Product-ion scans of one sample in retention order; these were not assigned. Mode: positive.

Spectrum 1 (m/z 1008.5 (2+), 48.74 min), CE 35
836.8,"999"
951.8,"846"
932.5,"764"
951.1,"755"
1201.8,"645"
1045.6,"638"
971.5,"584"
991.2,"525"
758.5,"402"
845.6,"341"
933.6,"320"
1046.6,"310"
1084.5,"307"
1202.7,"235"
942.3,"216"
1314.8,"214"
943.3,"211"
1171.7,"188"
780.0,"181"
714.6,"172"
1315.8,"157"
1085.7,"156"
992.3,"143"
827.7,"140"
972.6,"134"
601.6,"129"
976.2,"128"
894.1,"117"
837.8,"106"
658.4,"105"
759.6,"104"
988.4,"104"
976.9,"102"
977.9,"98"
965.0,"98"
990.1,"97"

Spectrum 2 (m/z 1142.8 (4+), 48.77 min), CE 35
1437.7,"999"
1438.6,"704"
1201.5,"623"
1127.0,"549"
959.0,"529"
932.7,"472"
1045.7,"380"
1429.3,"368"
951.5,"355"
1332.6,"332"
1251.4,"330"
1213.6,"297"
1122.8,"289"
1258.9,"270"
837.2,"268"
845.5,"256"
1212.9,"249"
1124.8,"248"
1111.3,"230"
1169.2,"230"
1202.3,"229"
1046.7,"216"
1207.2,"208"
758.5,"202"
1125.6,"198"
953.7,"185"
1242.7,"184"
1004.7,"184"
1289.1,"184"
1085.3,"180"
952.8,"179"
1175.6,"164"
1696.0,"163"
1440.1,"156"
1075.7,"155"
999.0,"154"

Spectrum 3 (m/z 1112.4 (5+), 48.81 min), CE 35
1225.3,"999"
1196.4,"925"
1171.5,"798"
1253.3,"670"
1201.5,"559"
1053.5,"551"
1281.8,"546"
1438.5,"535"
1437.6,"531"
958.9,"486"
1343.5,"457"
1224.6,"404"
1045.7,"367"
932.6,"341"
951.4,"296"
1143.3,"289"
1220.4,"273"
953.3,"270"
1334.9,"244"
1052.7,"241"
959.8,"234"
1049.7,"227"
1202.3,"213"
1344.6,"209"
1259.0,"206"
1046.6,"196"
1257.9,"190"
1221.1,"186"
1249.3,"186"
1090.5,"183"
1008.9,"175"
1192.1,"167"
1380.7,"165"
1289.2,"162"
779.4,"160"
836.6,"157"

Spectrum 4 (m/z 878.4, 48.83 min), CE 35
861.4,"999"
860.5,"727"
765.3,"620"
850.5,"549"
859.8,"241"
833.4,"160"
843.4,"160"
761.4,"126"
763.5,"124"
664.4,"121"
551.3,"118"
779.5,"114"
849.9,"104"
692.5,"81"
650.4,"78"
842.2,"75"
666.3,"71"
579.3,"69"
749.5,"64"
832.6,"60"
741.4,"56"
747.6,"54"
651.5,"50"
480.3,"46"
536.3,"45"
748.4,"44"
762.4,"43"
733.4,"42"
647.4,"40"
834.4,"40"
746.7,"35"
648.3,"34"
633.5,"33"
731.4,"33"
347.4,"31"
534.3,"31"

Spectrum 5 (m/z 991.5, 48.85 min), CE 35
974.6,"999"
973.6,"869"
878.6,"793"
963.7,"542"
877.9,"372"
972.7,"294"
946.6,"262"
892.6,"189"
956.5,"189"
860.6,"182"
963.0,"175"
664.3,"142"
862.5,"141"
861.5,"125"
876.5,"108"
551.4,"102"
777.6,"101"
805.4,"98"
765.5,"95"
859.9,"94"
763.4,"93"
832.4,"86"
692.5,"85"
761.5,"83"
779.5,"75"
591.3,"75"
944.6,"73"
945.8,"70"
854.3,"69"
764.3,"66"
955.4,"60"
928.4,"60"
874.7,"56"
887.2,"54"
649.5,"51"
666.3,"51"

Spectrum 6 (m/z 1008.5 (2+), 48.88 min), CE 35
836.9,"999"
951.1,"870"
1045.6,"838"
932.5,"716"
971.5,"614"
1201.8,"590"
991.6,"548"
845.5,"354"
758.4,"350"
951.8,"333"
1084.5,"333"
990.8,"306"
942.8,"292"
1314.8,"253"
780.2,"222"
933.5,"193"
989.8,"190"
1202.8,"187"
1046.7,"178"
894.0,"175"
972.5,"168"
976.2,"153"
827.8,"122"
1171.6,"120"
1240.7,"119"
836.2,"113"
1427.9,"107"
1085.8,"95"
987.5,"95"
1172.6,"90"
856.6,"86"
977.2,"84"
601.4,"83"
992.9,"79"
658.0,"75"
986.4,"74"

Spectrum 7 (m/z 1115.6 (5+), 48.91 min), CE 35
1103.2,"999"
1099.0,"998"
1099.9,"896"
1056.2,"409"
1212.9,"379"
1200.2,"367"
1229.2,"353"
964.1,"298"
845.2,"241"
1446.2,"235"
1257.3,"226"
1343.2,"224"
932.6,"217"
1285.8,"216"
1094.6,"213"
1224.4,"211"
1413.5,"206"
1045.7,"201"
1225.2,"199"
1208.9,"197"
1159.5,"185"
758.5,"181"
1097.6,"177"
1043.6,"175"
1228.6,"172"
1445.4,"171"
1201.4,"170"
1437.9,"166"
1096.7,"166"
1344.0,"162"
951.5,"160"
959.2,"160"
1093.6,"160"
1171.6,"156"
959.9,"155"
964.8,"154"

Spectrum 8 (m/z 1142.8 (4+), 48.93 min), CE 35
1437.6,"999"
1438.6,"549"
1201.6,"530"
951.3,"469"
1251.3,"404"
932.5,"386"
1045.6,"379"
1126.9,"353"
959.0,"345"
1429.1,"343"
1338.0,"302"
1213.1,"273"
1695.0,"260"
836.8,"246"
1124.7,"243"
1116.0,"241"
1046.7,"236"
1130.0,"234"
1106.4,"210"
953.1,"209"
1035.6,"204"
933.7,"196"
758.5,"195"
1430.3,"191"
1326.8,"188"
1075.9,"186"
1265.8,"186"
1189.5,"181"
1259.1,"171"
1038.3,"170"
845.5,"170"
1169.5,"169"
1332.5,"169"
1175.2,"166"
1288.8,"166"
1127.8,"165"

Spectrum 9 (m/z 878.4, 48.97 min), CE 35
861.5,"999"
860.5,"840"
850.4,"686"
765.4,"500"
859.7,"196"
761.4,"171"
833.5,"162"
764.7,"143"
843.4,"140"
779.4,"132"
664.5,"117"
551.3,"92"
692.5,"89"
763.5,"82"
650.5,"81"
842.3,"81"
832.5,"77"
579.4,"64"
762.5,"61"
834.4,"59"
480.4,"59"
666.4,"57"
651.3,"55"
749.3,"55"
748.4,"51"
747.4,"48"
647.4,"44"
733.4,"44"
741.5,"41"
536.3,"37"
724.4,"37"
815.4,"34"
347.2,"31"
534.4,"31"
648.4,"29"
438.3,"29"

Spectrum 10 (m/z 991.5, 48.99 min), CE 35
973.7,"999"
974.6,"807"
878.5,"779"
963.6,"568"
972.8,"304"
860.5,"195"
877.9,"189"
892.4,"162"
956.5,"162"
876.6,"152"
946.6,"152"
777.5,"121"
962.8,"117"
664.5,"108"
945.8,"108"
551.3,"107"
805.4,"103"
861.5,"94"
763.5,"92"
955.1,"92"
692.6,"86"
761.4,"80"
764.4,"60"
779.3,"58"
859.5,"57"
862.6,"56"
874.7,"54"
854.2,"52"
944.8,"51"
765.5,"50"
844.0,"50"
832.5,"48"
747.5,"48"
591.5,"47"
929.6,"47"
947.5,"46"

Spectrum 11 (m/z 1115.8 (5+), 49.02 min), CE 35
1103.5,"999"
1099.8,"629"
1184.4,"269"
1229.4,"256"
1224.6,"255"
1056.5,"237"
1201.6,"207"
1257.5,"204"
1043.6,"183"
1286.1,"179"
1343.4,"172"
1256.7,"171"
951.2,"169"
1200.0,"167"
959.0,"167"
1213.3,"166"
1093.5,"166"
758.4,"158"
1446.5,"158"
964.2,"158"
932.5,"157"
1175.6,"147"
1096.6,"145"
1344.2,"142"
1200.8,"140"
845.8,"132"
1225.6,"131"
1102.7,"128"
837.1,"122"
1045.7,"120"
1266.5,"115"
1094.6,"106"
1052.8,"106"
1046.7,"105"
1171.1,"101"
1228.7,"100"

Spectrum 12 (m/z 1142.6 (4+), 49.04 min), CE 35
1438.1,"999"
1201.6,"967"
1437.2,"888"
932.6,"706"
1439.0,"535"
951.4,"532"
1045.6,"530"
1259.5,"521"
959.0,"512"
1175.3,"424"
1429.5,"422"
1127.5,"412"
1169.6,"408"
1258.5,"398"
758.5,"387"
1338.1,"383"
1213.3,"381"
1126.7,"360"
1202.6,"356"
1046.6,"347"
1124.7,"338"
836.8,"331"
1265.3,"322"
1125.6,"310"
1207.3,"310"
1331.9,"303"
953.0,"301"
1129.5,"298"
1694.9,"277"
1122.4,"274"
1251.5,"272"
1035.8,"255"
1111.6,"254"
1230.7,"252"
1428.5,"252"
1075.5,"241"

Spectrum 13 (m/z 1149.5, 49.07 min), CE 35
1132.7,"999"
1131.7,"643"
1130.7,"379"
1114.7,"360"
1122.5,"244"
409.2,"217"
1125.3,"195"
1134.6,"173"
1128.3,"163"
1117.4,"154"
1113.0,"154"
904.2,"135"
741.4,"127"
684.4,"120"
701.7,"117"
886.3,"116"
1133.8,"115"
890.6,"112"
1125.9,"111"
961.4,"105"
1116.4,"103"
1087.2,"98"
610.2,"92"
1103.1,"92"
1123.7,"84"
797.7,"84"
1120.7,"83"
1129.4,"82"
1012.8,"79"
1083.5,"77"
620.3,"77"
612.3,"71"
478.4,"70"
1085.9,"69"
957.4,"66"
938.4,"64"

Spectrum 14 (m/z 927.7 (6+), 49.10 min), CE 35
1201.4,"999"
1110.8,"468"
903.8,"455"
1197.0,"423"
1179.7,"410"
1144.3,"381"
758.5,"378"
909.5,"350"
968.4,"332"
900.3,"320"
1129.6,"320"
858.7,"302"
1157.6,"291"
780.4,"286"
1138.4,"281"
1297.0,"278"
957.5,"277"
1008.9,"272"
882.3,"262"
992.2,"233"
896.8,"206"
845.6,"205"
908.8,"205"
908.0,"201"
1033.9,"198"
996.9,"189"
854.1,"185"
972.8,"178"
1158.2,"176"
904.6,"171"
875.6,"167"
714.7,"153"
1182.0,"149"
910.8,"149"
944.0,"144"
964.2,"144"

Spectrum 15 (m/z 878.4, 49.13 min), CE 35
860.6,"999"
861.5,"994"
765.4,"667"
850.6,"526"
859.8,"242"
849.9,"193"
779.4,"169"
761.4,"160"
833.6,"136"
843.5,"135"
551.2,"124"
763.7,"120"
692.5,"97"
664.4,"93"
832.7,"85"
579.4,"82"
651.4,"77"
748.4,"68"
650.4,"68"
749.5,"62"
536.4,"61"
480.3,"60"
741.5,"57"
666.2,"56"
747.5,"56"
842.5,"53"
762.4,"49"
834.6,"40"
647.3,"38"
438.3,"36"
731.5,"36"
534.3,"34"
746.6,"31"
744.5,"31"
816.4,"31"
732.9,"30"

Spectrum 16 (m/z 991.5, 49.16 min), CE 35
973.7,"999"
878.5,"891"
963.5,"840"
974.6,"785"
972.8,"420"
877.7,"321"
946.5,"264"
892.7,"228"
860.5,"204"
956.7,"143"
805.6,"143"
861.5,"140"
777.5,"140"
664.5,"131"
876.7,"114"
551.5,"102"
692.4,"95"
945.6,"88"
763.4,"88"
761.5,"84"
854.4,"76"
875.8,"73"
850.5,"71"
591.5,"66"
833.5,"65"
480.3,"63"
947.6,"63"
859.5,"62"
764.4,"58"
862.6,"57"
762.5,"57"
955.1,"54"
844.5,"53"
649.4,"51"
892.0,"51"
760.7,"50"

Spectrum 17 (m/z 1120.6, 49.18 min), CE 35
1102.5,"999"
1103.5,"810"
1007.4,"646"
1092.6,"527"
991.6,"199"
1075.6,"189"
878.5,"173"
1074.5,"162"
973.6,"138"
1085.8,"136"
1107.3,"123"
1021.7,"115"
860.6,"114"
1066.7,"114"
1005.9,"110"
1076.7,"106"
906.5,"105"
1084.3,"104"
990.3,"100"
1098.9,"100"
1097.8,"98"
989.5,"94"
1056.9,"88"
1105.2,"81"
1068.5,"81"
1101.7,"81"
965.9,"76"
551.6,"75"
1045.7,"74"
1104.3,"72"
972.6,"69"
1047.5,"69"
664.5,"68"
1004.7,"66"
892.3,"65"
964.0,"65"

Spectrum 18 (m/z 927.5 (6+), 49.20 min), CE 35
1201.2,"999"
903.6,"801"
900.2,"655"
909.0,"584"
882.6,"517"
1138.2,"499"
780.0,"470"
1008.7,"374"
858.5,"374"
812.9,"371"
1196.4,"368"
909.8,"361"
910.9,"355"
854.1,"349"
1144.3,"345"
1129.3,"339"
1033.6,"332"
758.6,"329"
1179.8,"314"
1110.9,"313"
1296.8,"293"
1000.6,"290"
906.8,"287"
957.4,"283"
968.2,"279"
881.0,"259"
1083.4,"253"
1192.4,"250"
845.4,"248"
991.1,"239"
1181.9,"233"
1157.7,"220"
1153.7,"220"
714.7,"217"
1179.1,"214"
379.9,"213"

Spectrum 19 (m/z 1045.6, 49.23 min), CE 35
1027.6,"999"
1028.7,"429"
1001.6,"326"
1015.7,"236"
758.5,"207"
1026.8,"174"
1009.7,"139"
930.9,"112"
741.4,"105"
1025.0,"101"
845.6,"89"
980.6,"87"
521.2,"73"
1010.5,"72"
932.6,"71"
1030.2,"70"
985.3,"55"
827.7,"55"
407.8,"53"
937.4,"51"
983.6,"47"
997.6,"47"
359.1,"45"
828.5,"44"
999.1,"44"
967.5,"44"
480.1,"43"
1008.7,"43"
992.8,"41"
909.0,"40"
854.4,"40"
669.7,"40"
740.6,"40"
504.3,"38"
590.5,"37"
434.4,"37"

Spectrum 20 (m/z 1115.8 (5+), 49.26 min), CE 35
1103.4,"999"
1099.4,"762"
1286.0,"368"
1343.9,"351"
1175.6,"305"
1225.3,"283"
964.3,"266"
1228.7,"251"
1256.8,"246"
1045.6,"242"
942.8,"241"
1201.8,"235"
932.5,"225"
1056.3,"211"
1097.6,"198"
837.0,"196"
1094.4,"190"
1100.2,"187"
845.7,"187"
1167.6,"186"
1171.3,"183"
1213.3,"183"
1199.9,"181"
1257.6,"181"
1200.7,"148"
1446.5,"147"
758.5,"146"
951.2,"142"
1294.4,"137"
1229.3,"136"
1224.5,"135"
958.8,"134"
933.6,"133"
1266.1,"129"
1098.4,"125"
1046.6,"124"

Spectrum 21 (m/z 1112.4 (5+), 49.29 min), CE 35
1225.0,"999"
1171.6,"533"
1196.6,"519"
1281.9,"435"
1253.4,"422"
1053.3,"390"
1201.4,"330"
1437.6,"313"
958.8,"272"
1438.6,"269"
1220.2,"265"
1343.3,"261"
1143.3,"248"
1334.6,"239"
1202.2,"235"
932.6,"230"
953.2,"229"
1045.7,"218"
1049.7,"198"
836.8,"192"
1344.2,"189"
1250.8,"174"
1221.1,"162"
1266.0,"159"
959.5,"159"
1296.9,"153"
1213.1,"146"
1338.0,"143"
1258.6,"142"
1332.0,"136"
1192.7,"134"
1251.7,"133"
878.6,"129"
758.6,"129"
951.1,"124"
951.8,"120"

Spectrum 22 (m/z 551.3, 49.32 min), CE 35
534.3,"999"
533.2,"985"
523.2,"341"
252.1,"192"
437.1,"185"
516.2,"139"
506.3,"127"
532.3,"126"
438.2,"125"
515.1,"121"
531.0,"104"
457.1,"89"
347.3,"89"
507.2,"87"
363.3,"84"
492.0,"77"
466.2,"61"
324.3,"59"
306.2,"54"
476.7,"51"
381.2,"49"
492.8,"47"
510.0,"46"
491.2,"46"
504.7,"44"
505.3,"40"
512.9,"37"
458.1,"36"
249.2,"34"
508.1,"33"
462.3,"31"
514.3,"31"
414.3,"30"
463.1,"30"
419.2,"30"
455.0,"30"

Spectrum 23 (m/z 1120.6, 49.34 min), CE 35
1102.6,"999"
1103.5,"569"
1007.5,"538"
1092.7,"506"
1075.6,"235"
991.6,"170"
989.2,"169"
860.5,"143"
878.7,"139"
1101.8,"126"
1084.0,"120"
973.4,"120"
664.3,"106"
1100.7,"101"
878.1,"100"
934.7,"90"
1085.1,"88"
1085.8,"85"
1021.5,"82"
892.2,"81"
990.1,"80"
778.6,"74"
914.3,"74"
979.3,"74"
1089.8,"73"
906.5,"72"
765.4,"70"
1006.2,"70"
864.1,"67"
775.5,"65"
890.6,"64"
861.5,"64"
1070.8,"63"
779.6,"61"
1061.6,"61"
974.9,"59"

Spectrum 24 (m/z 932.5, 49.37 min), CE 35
914.5,"999"
915.5,"498"
902.6,"309"
913.7,"258"
896.2,"200"
888.6,"188"
758.5,"183"
741.4,"153"
885.7,"137"
817.8,"121"
723.4,"94"
872.7,"87"
521.5,"83"
897.5,"81"
904.2,"75"
884.4,"70"
796.0,"67"
870.8,"67"
835.7,"63"
887.7,"63"
918.0,"61"
901.8,"61"
868.2,"59"
870.1,"57"
911.6,"52"
724.6,"51"
780.2,"51"
836.7,"51"
840.7,"51"
408.2,"48"
912.5,"48"
831.6,"46"
908.1,"45"
848.8,"44"
874.9,"44"
910.3,"44"

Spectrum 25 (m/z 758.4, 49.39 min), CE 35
739.9,"999"
741.4,"688"
740.6,"600"
714.5,"278"
698.4,"258"
644.0,"216"
713.6,"201"
699.2,"180"
721.8,"178"
712.0,"167"
722.5,"159"
673.4,"120"
710.3,"112"
738.3,"107"
697.6,"106"
695.4,"95"
720.0,"94"
573.6,"87"
602.3,"84"
661.3,"80"
622.0,"77"
696.4,"72"
723.5,"72"
434.1,"71"
365.0,"70"
566.4,"69"
480.3,"66"
584.2,"66"
642.5,"65"
270.2,"61"
645.1,"60"
650.1,"60"
554.5,"57"
663.0,"56"
623.8,"53"
497.2,"53"

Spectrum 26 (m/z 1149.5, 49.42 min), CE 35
1132.7,"999"
1131.5,"880"
1130.6,"500"
1112.8,"275"
409.3,"226"
1114.4,"212"
1134.0,"202"
961.6,"170"
741.4,"148"
1129.8,"143"
1035.0,"127"
1004.1,"120"
684.6,"119"
797.4,"119"
538.3,"119"
862.4,"107"
1104.6,"102"
1121.1,"92"
1127.4,"91"
682.5,"89"
1110.3,"88"
730.0,"88"
968.3,"87"
1067.1,"85"
1115.3,"84"
559.7,"77"
1122.9,"75"
681.5,"74"
1050.9,"74"
1102.8,"71"
723.7,"70"
1116.4,"69"
1062.6,"68"
565.8,"68"
975.0,"67"
944.1,"66"

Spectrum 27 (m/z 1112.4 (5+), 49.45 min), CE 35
1225.0,"999"
1281.9,"576"
1053.3,"529"
1196.3,"514"
959.2,"487"
1201.4,"423"
1171.7,"399"
1253.4,"376"
1437.6,"367"
836.8,"261"
1045.6,"256"
1344.0,"239"
1220.7,"221"
1343.2,"213"
951.4,"208"
1438.4,"207"
932.6,"186"
1049.7,"169"
1065.4,"164"
1251.4,"160"
1338.1,"158"
1143.3,"152"
1094.6,"144"
1481.1,"143"
758.4,"142"
1265.9,"142"
1297.1,"142"
1192.9,"135"
953.4,"134"
1167.0,"134"
1258.2,"130"
1202.3,"129"
1429.0,"128"
1249.3,"128"
779.4,"128"
1334.6,"128"

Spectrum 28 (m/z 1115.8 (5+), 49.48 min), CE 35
1103.1,"999"
1099.7,"785"
1229.1,"539"
1098.8,"488"
1103.8,"474"
1224.7,"393"
1257.7,"386"
1200.0,"307"
1100.6,"287"
1095.5,"263"
963.9,"257"
1056.2,"250"
1229.8,"247"
964.6,"243"
845.2,"225"
951.3,"211"
1201.7,"206"
1234.9,"204"
1343.6,"195"
943.2,"193"
932.7,"192"
1097.8,"190"
1202.9,"187"
1285.0,"183"
1285.8,"182"
1256.6,"182"
1184.2,"181"
1225.8,"176"
1171.9,"176"
1053.3,"174"
1329.5,"174"
1045.7,"173"
1334.9,"166"
1175.6,"164"
1009.9,"162"
1094.7,"159"

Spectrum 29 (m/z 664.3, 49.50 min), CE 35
646.7,"999"
647.5,"781"
645.7,"759"
636.4,"350"
551.3,"255"
629.4,"241"
619.5,"173"
628.2,"165"
550.1,"157"
644.0,"147"
604.9,"139"
569.9,"130"
618.1,"118"
635.8,"89"
627.5,"87"
620.4,"79"
611.2,"77"
532.8,"67"
478.5,"66"
601.4,"62"
618.8,"57"
533.5,"57"
528.1,"55"
579.4,"52"
535.3,"51"
365.3,"51"
546.2,"50"
489.6,"47"
571.1,"47"
433.3,"44"
252.2,"41"
506.1,"41"
610.2,"41"
592.0,"40"
381.3,"36"
578.2,"34"

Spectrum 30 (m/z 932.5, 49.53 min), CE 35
914.6,"999"
913.9,"533"
902.5,"368"
915.6,"347"
888.6,"330"
896.6,"222"
817.8,"213"
872.4,"209"
741.4,"185"
895.6,"158"
758.5,"152"
885.6,"141"
897.5,"134"
887.6,"118"
497.4,"93"
873.2,"90"
912.8,"88"
905.0,"82"
835.8,"82"
521.3,"82"
827.4,"81"
903.5,"77"
867.9,"73"
723.3,"73"
796.2,"72"
539.3,"69"
836.8,"62"
573.3,"57"
884.7,"56"
898.5,"53"
391.1,"53"
671.7,"51"
826.1,"47"
823.2,"47"
847.6,"47"
911.8,"46"

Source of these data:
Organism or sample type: Homo sapiens
Instrument: Thermo LTQ XL
Sample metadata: fraction: gel slice 11; method: gel loaded with 175ug_Peptide; treatment: exercise on treadmill; material: sweat; chromatography: Reversed phase; Easy-Spray PepMap 50µm x 150µm, 100Å, 2µm
Data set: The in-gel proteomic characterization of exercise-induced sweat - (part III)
